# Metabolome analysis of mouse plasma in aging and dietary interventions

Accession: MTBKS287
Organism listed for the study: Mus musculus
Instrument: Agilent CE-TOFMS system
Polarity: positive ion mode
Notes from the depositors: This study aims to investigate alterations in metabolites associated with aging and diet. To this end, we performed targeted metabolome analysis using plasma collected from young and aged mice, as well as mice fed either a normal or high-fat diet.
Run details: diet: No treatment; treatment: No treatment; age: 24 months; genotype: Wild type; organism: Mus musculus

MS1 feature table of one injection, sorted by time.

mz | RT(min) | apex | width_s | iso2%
369.302 | 16.19 | 4.1e3 | 13 | -
66.988 | 16.22 | 3.2e3 | 6 | -
67.285 | 16.22 | 2.7e3 | 12 | -
129.029 | 16.23 | 7.4e3 | 28 | -
86.098 | 16.25 | 3.4e3 | 6 | -
134.035 | 16.25 | 2.7e3 | 3 | -
154.085 | 16.25 | 2.3e3 | 6 | -
266.194 | 16.26 | 5.3e3 | 7 | -
135.024 | 16.26 | 3.2e3 | 7 | -
276.423 | 16.28 | 3.7e3 | 4 | -
153.031 | 16.29 | 7.4e3 | 89 | -
165.059 | 16.32 | 6.2e3 | 7 | -
66.521 | 16.32 | 5.1e3 | 8 | -
67.257 | 16.32 | 2.7e3 | 7 | -
97.173 | 16.33 | 3.6e3 | 9 | -
135.028 | 16.33 | 3.3e3 | 11 | -
67.626 | 16.33 | 2.1e3 | 8 | -
66.352 | 16.34 | 6.5e3 | 7 | -
67.021 | 16.34 | 3.4e3 | 4 | -
67.541 | 16.34 | 2.4e3 | 5 | -
369.295 | 16.35 | 3.8e3 | 7 | -
64.016 | 16.36 | 3.0e3 | 21 | -
67.446 | 16.36 | 2.3e3 | 7 | -
67.399 | 16.37 | 2.5e3 | 5 | -
83.150 | 16.37 | 2.4e3 | 8 | -
267.229 | 16.37 | 2.3e3 | 8 | -
107.069 | 16.38 | 3.6e3 | 6 | -
68.076 | 16.38 | 2.9e3 | 7 | -
197.229 | 16.38 | 2.5e3 | 35 | -
165.063 | 16.40 | 6.7e3 | 7 | -
369.302 | 16.40 | 4.4e3 | 5 | -
164.985 | 16.40 | 2.6e3 | 31 | -
64.896 | 16.40 | 2.2e3 | 11 | -
153.035 | 16.42 | 7.1e3 | 7 | -
84.960 | 16.43 | 3.1e3 | 37 | -
64.019 | 16.43 | 2.7e3 | 15 | -
66.427 | 16.44 | 5.9e3 | 5 | -
67.503 | 16.44 | 2.3e3 | 6 | -
51.106 | 16.44 | 2.2e3 | 15 | -
68.020 | 16.45 | 4.4e3 | 16 | -
297.246 | 16.47 | 2.5e3 | 5 | -
67.465 | 16.47 | 2.3e3 | 6 | -
66.728 | 16.48 | 4.3e3 | 4 | -
267.229 | 16.48 | 2.2e3 | 5 | -
107.069 | 16.49 | 4.0e3 | 31 | -
68.068 | 16.49 | 2.6e3 | 9 | -
84.073 | 16.49 | 2.2e3 | 5 | -
66.286 | 16.50 | 7.0e3 | 6 | -
66.456 | 16.50 | 5.5e3 | 7 | -
87.081 | 16.50 | 2.7e3 | 20 | -
302.198 | 16.52 | 4.0e3 | 6 | -
66.936 | 16.52 | 3.5e3 | 5 | -
83.149 | 16.52 | 2.4e3 | 5 | -
66.230 | 16.54 | 8.2e3 | 8 | -
66.644 | 16.56 | 4.4e3 | 11 | -
457.353 | 16.56 | 2.7e3 | 25 | -
67.342 | 16.58 | 2.5e3 | 6 | -
68.016 | 16.62 | 4.0e3 | 15 | -
67.276 | 16.62 | 2.6e3 | 8 | -
67.427 | 16.62 | 2.4e3 | 7 | -
101.009 | 16.62 | 2.3e3 | 33 | -
297.246 | 16.63 | 2.4e3 | 7 | -
129.033 | 16.65 | 7.0e3 | 16 | -
66.484 | 16.65 | 5.4e3 | 5 | -
116.986 | 16.67 | 4.0e3 | 6 | -
116.997 | 16.68 | 4.8e3 | 7 | -
135.028 | 16.68 | 3.0e3 | 9 | -
67.432 | 16.68 | 2.4e3 | 7 | -
67.191 | 16.70 | 3.0e3 | 4 | -
165.059 | 16.72 | 6.2e3 | 4 | -
165.015 | 16.72 | 3.0e3 | 31 | -
129.029 | 16.76 | 7.4e3 | 15 | -
68.024 | 16.76 | 4.1e3 | 5 | -
457.354 | 16.77 | 2.6e3 | 7 | -
67.475 | 16.77 | 2.2e3 | 7 | -
66.254 | 16.78 | 7.8e3 | 8 | -
153.031 | 16.78 | 7.5e3 | 69 | -
51.106 | 16.78 | 2.4e3 | 63 | -
165.063 | 16.79 | 6.5e3 | 5 | -
135.024 | 16.80 | 3.7e3 | 15 | -
369.302 | 16.82 | 4.6e3 | 21 | -
68.017 | 16.82 | 4.4e3 | 13 | -
267.229 | 16.82 | 2.4e3 | 16 | -
66.230 | 16.83 | 8.7e3 | 13 | -
197.224 | 16.83 | 2.2e3 | 6 | -
165.059 | 16.85 | 5.9e3 | 11 | -
68.075 | 16.85 | 2.7e3 | 9 | -
116.986 | 16.86 | 4.1e3 | 5 | -
87.081 | 16.88 | 2.6e3 | 11 | -
297.246 | 16.88 | 2.2e3 | 4 | -
217.040 | 16.90 | 2.4e3 | 7 | -
147.453 | 16.92 | 2.5e3 | 6 | -
169.058 | 16.93 | 4.6e3 | 7 | -
130.051 | 16.93 | 4.2e3 | 6 | -
66.305 | 16.94 | 6.8e3 | 7 | -
165.014 | 16.94 | 2.2e3 | 3 | -
66.484 | 16.95 | 5.2e3 | 5 | -
64.019 | 16.95 | 2.7e3 | 17 | -
116.991 | 16.96 | 4.7e3 | 4 | -
84.960 | 16.96 | 2.6e3 | 77 | -
